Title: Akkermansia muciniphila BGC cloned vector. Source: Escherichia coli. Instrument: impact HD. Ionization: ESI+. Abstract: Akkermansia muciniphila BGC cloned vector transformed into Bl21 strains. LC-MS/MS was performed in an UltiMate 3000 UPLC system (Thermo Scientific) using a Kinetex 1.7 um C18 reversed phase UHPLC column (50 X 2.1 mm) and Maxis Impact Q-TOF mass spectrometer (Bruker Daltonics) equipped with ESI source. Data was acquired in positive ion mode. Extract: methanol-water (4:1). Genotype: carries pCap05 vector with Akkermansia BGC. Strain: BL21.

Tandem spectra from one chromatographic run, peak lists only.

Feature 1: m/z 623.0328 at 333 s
Product m/z	INTENSITY
289.9425	0.05
331.9539	0.07
351.9627	0.07
393.9701	0.18
413.9780	0.11
415.9740	0.09
455.9878	0.14
457.9839	0.05
475.9947	0.17
477.9884	0.30
540.0063	0.81
541.0071	0.09
558.0178	0.24
623.0325	1.00

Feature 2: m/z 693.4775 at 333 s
Product m/z	INTENSITY
549.4850	0.19
550.4993	0.05
693.4760	1.00

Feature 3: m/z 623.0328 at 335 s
Product m/z	INTENSITY
331.9528	0.11
351.9612	0.08
353.9564	0.05
393.9693	0.19
413.9767	0.11
415.9729	0.12
455.9877	0.16
457.9849	0.05
475.9951	0.19
477.9884	0.31
540.0065	0.90
541.0103	0.11
558.0150	0.27
623.0322	1.00

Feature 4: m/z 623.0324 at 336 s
Product m/z	INTENSITY
289.9434	0.08
331.9538	0.12
351.9607	0.07
393.9711	0.22
413.9778	0.12
415.9730	0.13
455.9881	0.19
457.9853	0.06
475.9947	0.20
477.9900	0.35
540.0061	0.92
541.0071	0.12
558.0161	0.39
623.0322	1.00

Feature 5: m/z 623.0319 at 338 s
Product m/z	INTENSITY
289.9427	0.07
331.9545	0.11
351.9606	0.09
393.9710	0.20
413.9756	0.13
415.9729	0.13
455.9880	0.18
457.9810	0.06
475.9936	0.19
477.9886	0.33
540.0056	0.98
541.0079	0.10
558.0172	0.28
623.0315	1.00

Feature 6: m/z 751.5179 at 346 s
Product m/z	INTENSITY
85.1037	0.05
95.0866	0.07
164.0091	0.06
239.2368	0.04
340.2930	0.05
577.5197	0.80
578.5219	0.31
579.5246	0.13
590.5245	0.07
611.5026	0.05
709.4726	0.05
748.4822	0.14
749.4858	0.12
751.5178	1.00

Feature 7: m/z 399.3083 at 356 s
Product m/z	INTENSITY
124.0460	0.03
399.3082	1.00

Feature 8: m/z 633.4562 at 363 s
Product m/z	INTENSITY
353.2641	0.03
368.2877	0.03
633.4558	1.00

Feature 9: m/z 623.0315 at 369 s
Product m/z	INTENSITY
269.9376	0.04
289.9431	0.05
331.9545	0.08
351.9605	0.07
393.9714	0.15
413.9781	0.11
415.9735	0.11
455.9868	0.13
475.9935	0.17
477.9893	0.33
540.0059	0.83
541.0077	0.08
558.0165	0.30
623.0325	1.00

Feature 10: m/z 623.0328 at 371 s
Product m/z	INTENSITY
289.9441	0.06
331.9553	0.09
351.9603	0.07
393.9697	0.18
413.9767	0.12
415.9718	0.10
455.9857	0.15
457.9830	0.06
475.9934	0.18
477.9892	0.36
540.0057	0.88
541.0095	0.10
558.0165	0.27
623.0317	1.00

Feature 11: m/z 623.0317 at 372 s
Product m/z	INTENSITY
289.9437	0.05
331.9554	0.09
351.9602	0.08
393.9714	0.16
413.9766	0.09
415.9733	0.12
455.9876	0.17
457.9813	0.05
475.9942	0.15
477.9896	0.29
540.0062	0.76
541.0085	0.11
558.0170	0.25
623.0314	1.00

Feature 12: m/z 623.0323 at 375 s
Product m/z	INTENSITY
289.9453	0.05
331.9550	0.10
351.9602	0.08
393.9712	0.18
413.9784	0.11
415.9710	0.12
455.9887	0.18
457.9877	0.05
475.9928	0.22
477.9889	0.34
540.0066	0.86
541.0074	0.09
558.0172	0.30
623.0317	1.00

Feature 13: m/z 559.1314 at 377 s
Product m/z	INTENSITY
223.0644	0.12
225.0554	0.08
226.0434	0.06
227.0417	0.07
285.0139	0.07
287.0088	0.08
299.0617	0.07
300.0606	0.05
301.0641	0.12
356.0753	0.05
357.0698	0.15
358.0696	0.08
359.0659	0.05
559.1315	1.00

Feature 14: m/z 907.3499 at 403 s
Product m/z	INTENSITY
740.5260	0.03
749.4896	0.02
762.5039	0.01
907.3472	1.00

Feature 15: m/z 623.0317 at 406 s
Product m/z	INTENSITY
289.9431	0.06
331.9538	0.09
351.9612	0.06
393.9717	0.19
413.9774	0.11
415.9741	0.11
455.9881	0.13
457.9842	0.05
475.9925	0.19
477.9891	0.32
540.0058	0.87
541.0070	0.10
558.0169	0.31
623.0327	1.00

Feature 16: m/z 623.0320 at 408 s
Product m/z	INTENSITY
289.9447	0.06
331.9554	0.09
351.9635	0.07
393.9704	0.17
413.9780	0.13
415.9737	0.11
455.9875	0.14
457.9815	0.06
475.9930	0.18
477.9893	0.31
540.0060	0.89
541.0097	0.11
558.0170	0.29
623.0322	1.00

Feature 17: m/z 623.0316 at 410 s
Product m/z	INTENSITY
289.9449	0.07
331.9523	0.08
351.9613	0.07
393.9717	0.17
413.9777	0.12
415.9726	0.10
455.9858	0.15
457.9847	0.06
475.9931	0.17
477.9895	0.29
540.0061	0.85
541.0096	0.08
558.0167	0.29
623.0325	1.00

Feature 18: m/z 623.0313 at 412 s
Product m/z	INTENSITY
287.9472	0.05
289.9450	0.05
331.9545	0.11
351.9594	0.07
393.9716	0.19
413.9761	0.10
415.9737	0.10
455.9872	0.18
475.9951	0.21
477.9898	0.37
540.0059	0.94
541.0076	0.12
558.0161	0.28
623.0312	1.00

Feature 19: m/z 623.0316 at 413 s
Product m/z	INTENSITY
289.9425	0.05
331.9550	0.08
353.9553	0.04
393.9714	0.16
413.9773	0.10
415.9720	0.11
455.9878	0.16
457.9836	0.04
475.9935	0.16
477.9901	0.29
540.0068	0.87
541.0104	0.08
558.0162	0.25
623.0322	1.00

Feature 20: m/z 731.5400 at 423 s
Product m/z	INTENSITY
95.0879	0.06
109.1029	0.05
121.1022	0.08
164.0101	0.03
251.2402	0.04
265.2573	0.06
279.2315	0.04
294.2803	0.05
325.2744	0.04
563.5114	0.09
589.5199	1.00
590.5213	0.42
591.5102	0.11
592.5044	0.05

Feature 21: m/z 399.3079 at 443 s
Product m/z	INTENSITY
209.0815	0.04
399.3080	1.00

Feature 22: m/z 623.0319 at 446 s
Product m/z	INTENSITY
289.9442	0.06
331.9564	0.08
351.9594	0.06
393.9706	0.15
413.9785	0.14
415.9734	0.09
455.9866	0.15
457.9836	0.06
475.9948	0.18
477.9899	0.29
540.0055	0.79
541.0091	0.13
558.0173	0.26
623.0326	1.00

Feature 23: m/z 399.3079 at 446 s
Product m/z	INTENSITY
398.2437	0.12
399.3089	1.00

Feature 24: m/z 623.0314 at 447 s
Product m/z	INTENSITY
331.9554	0.07
335.2209	0.14
351.9580	0.06
385.2023	0.05
393.9720	0.18
413.9774	0.11
415.9736	0.11
455.9863	0.14
475.9922	0.12
477.9895	0.28
540.0051	0.79
541.0101	0.09
558.0161	0.25
623.0314	1.00

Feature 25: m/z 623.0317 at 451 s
Product m/z	INTENSITY
289.9460	0.05
331.9549	0.11
351.9581	0.06
373.9627	0.05
393.9711	0.21
413.9782	0.09
415.9732	0.14
455.9867	0.18
475.9919	0.21
477.9887	0.28
540.0058	1.00
541.0106	0.11
558.0154	0.30
623.0317	0.99

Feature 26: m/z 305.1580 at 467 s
Product m/z	INTENSITY
303.1392	0.10
303.1824	0.05
305.1574	1.00

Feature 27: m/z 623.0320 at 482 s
Product m/z	INTENSITY
289.9476	0.07
331.9545	0.13
351.9591	0.07
393.9711	0.16
413.9790	0.11
415.9745	0.12
455.9879	0.15
475.9962	0.16
477.9900	0.26
540.0054	1.00
541.0084	0.10
558.0125	0.25
620.4435	0.07
623.0298	1.00

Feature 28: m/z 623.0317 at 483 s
Product m/z	INTENSITY
331.9545	0.07
351.9583	0.06
393.9724	0.22
413.9768	0.15
415.9802	0.06
455.9919	0.13
475.9948	0.16
477.9894	0.43
540.0056	0.83
541.0081	0.09
558.0141	0.25
620.4371	0.06
621.4188	0.06
623.0322	1.00

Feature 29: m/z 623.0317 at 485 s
Product m/z	INTENSITY
331.9542	0.07
351.9646	0.10
393.9714	0.19
413.9824	0.12
415.9766	0.13
455.9858	0.17
475.9957	0.14
477.9897	0.36
540.0052	0.84
541.0061	0.10
558.0137	0.23
620.4386	0.06
621.4243	0.09
623.0320	1.00

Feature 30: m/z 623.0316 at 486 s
Product m/z	INTENSITY
331.9509	0.05
393.9703	0.18
413.9802	0.10
415.9723	0.15
455.9865	0.17
457.9820	0.07
475.9914	0.19
477.9875	0.33
540.0067	0.73
541.0110	0.09
558.0161	0.28
619.4377	0.06
620.4417	0.05
623.0305	1.00

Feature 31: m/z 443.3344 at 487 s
Product m/z	INTENSITY
107.9706	0.05
443.3336	1.00

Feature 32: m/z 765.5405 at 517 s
Product m/z	INTENSITY
164.0117	0.04
198.9743	0.04
707.4385	0.04
763.5164	0.06
765.5409	1.00

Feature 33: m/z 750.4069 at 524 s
Product m/z	INTENSITY
685.4288	0.05
686.4327	0.06
693.3521	0.06
709.3794	1.00
710.3864	0.46
711.3851	0.41
712.3879	0.17
747.5208	0.05
748.4865	0.18

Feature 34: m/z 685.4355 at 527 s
Product m/z	INTENSITY
164.0091	0.01
685.4361	1.00

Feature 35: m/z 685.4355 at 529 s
Product m/z	INTENSITY
120.9661	0.01
164.0090	0.01
521.4636	0.02
543.4406	0.01
641.4190	0.01
685.4359	1.00

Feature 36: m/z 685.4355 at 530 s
Product m/z	INTENSITY
120.9653	0.01
164.0084	0.03
521.4547	0.03
522.4539	0.01
543.4434	0.02
641.4240	0.01
683.4282	0.01
683.5546	0.01
685.4346	1.00

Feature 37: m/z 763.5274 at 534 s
Product m/z	INTENSITY
101.0722	0.03
164.0075	0.04
761.5728	0.03
763.5279	1.00

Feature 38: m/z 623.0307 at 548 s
Product m/z	INTENSITY
226.9550	0.10
289.9447	0.06
351.9621	0.09
393.9746	0.16
413.9823	0.06
415.9745	0.11
455.9839	0.16
475.9949	0.12
477.9911	0.31
478.9896	0.07
540.0071	0.74
541.0065	0.14
558.0174	0.32
623.0314	1.00

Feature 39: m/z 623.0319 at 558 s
Product m/z	INTENSITY
329.9571	0.05
331.9553	0.08
351.9598	0.07
373.9648	0.05
393.9709	0.16
413.9768	0.10
415.9734	0.13
455.9884	0.17
475.9952	0.17
477.9894	0.32
540.0056	0.87
541.0075	0.13
558.0161	0.27
623.0332	1.00

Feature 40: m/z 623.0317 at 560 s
Product m/z	INTENSITY
289.9450	0.05
329.9594	0.05
331.9544	0.10
351.9603	0.07
393.9697	0.18
413.9776	0.12
415.9717	0.10
455.9900	0.15
475.9946	0.21
477.9898	0.35
540.0065	0.84
541.0075	0.10
558.0171	0.32
623.0330	1.00

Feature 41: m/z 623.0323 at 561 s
Product m/z	INTENSITY
289.9436	0.06
331.9544	0.11
351.9604	0.06
393.9718	0.21
413.9779	0.13
415.9740	0.11
455.9897	0.17
475.9935	0.19
477.9901	0.31
540.0057	0.81
541.0118	0.09
558.0171	0.32
559.0189	0.05
623.0333	1.00

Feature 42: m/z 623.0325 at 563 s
Product m/z	INTENSITY
289.9431	0.05
331.9552	0.11
351.9609	0.06
393.9714	0.18
413.9779	0.12
415.9729	0.09
455.9881	0.15
457.9792	0.06
475.9940	0.18
477.9894	0.37
540.0060	0.90
541.0071	0.11
558.0164	0.27
623.0319	1.00

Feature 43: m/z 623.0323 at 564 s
Product m/z	INTENSITY
289.9449	0.04
331.9538	0.08
351.9606	0.06
353.9556	0.04
393.9712	0.15
413.9770	0.10
415.9735	0.10
455.9863	0.13
475.9945	0.16
477.9889	0.26
540.0062	0.80
541.0088	0.10
558.0166	0.24
623.0328	1.00

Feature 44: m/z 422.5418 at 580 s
Product m/z	INTENSITY
131.0015	1.00
149.0133	0.54
167.0230	0.13
297.9932	0.18
377.0143	0.14

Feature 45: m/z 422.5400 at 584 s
Product m/z	INTENSITY
131.0033	0.70
149.0121	1.00
167.0216	0.42
292.9443	0.19

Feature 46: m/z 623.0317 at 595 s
Product m/z	INTENSITY
289.9440	0.05
331.9547	0.10
351.9612	0.08
393.9712	0.18
413.9790	0.11
415.9729	0.13
455.9886	0.16
457.9855	0.05
475.9943	0.19
477.9893	0.34
540.0065	0.83
541.0099	0.10
558.0159	0.29
623.0323	1.00

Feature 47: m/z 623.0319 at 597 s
Product m/z	INTENSITY
289.9438	0.07
331.9533	0.09
351.9604	0.09
393.9719	0.21
413.9765	0.14
415.9728	0.13
455.9875	0.20
457.9817	0.05
475.9949	0.19
477.9897	0.36
540.0059	0.80
541.0107	0.10
558.0163	0.28
623.0317	1.00

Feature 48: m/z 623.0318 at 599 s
Product m/z	INTENSITY
289.9444	0.05
331.9552	0.10
351.9600	0.05
393.9707	0.18
413.9760	0.09
415.9719	0.11
455.9859	0.15
457.9818	0.05
475.9932	0.16
477.9894	0.28
540.0064	0.83
541.0082	0.09
558.0171	0.29
623.0320	1.00

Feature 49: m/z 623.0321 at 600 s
Product m/z	INTENSITY
289.9442	0.07
331.9536	0.09
351.9601	0.07
393.9707	0.18
413.9774	0.11
415.9723	0.11
455.9878	0.15
457.9839	0.05
475.9933	0.18
477.9890	0.28
540.0068	0.84
541.0096	0.10
558.0173	0.28
623.0313	1.00
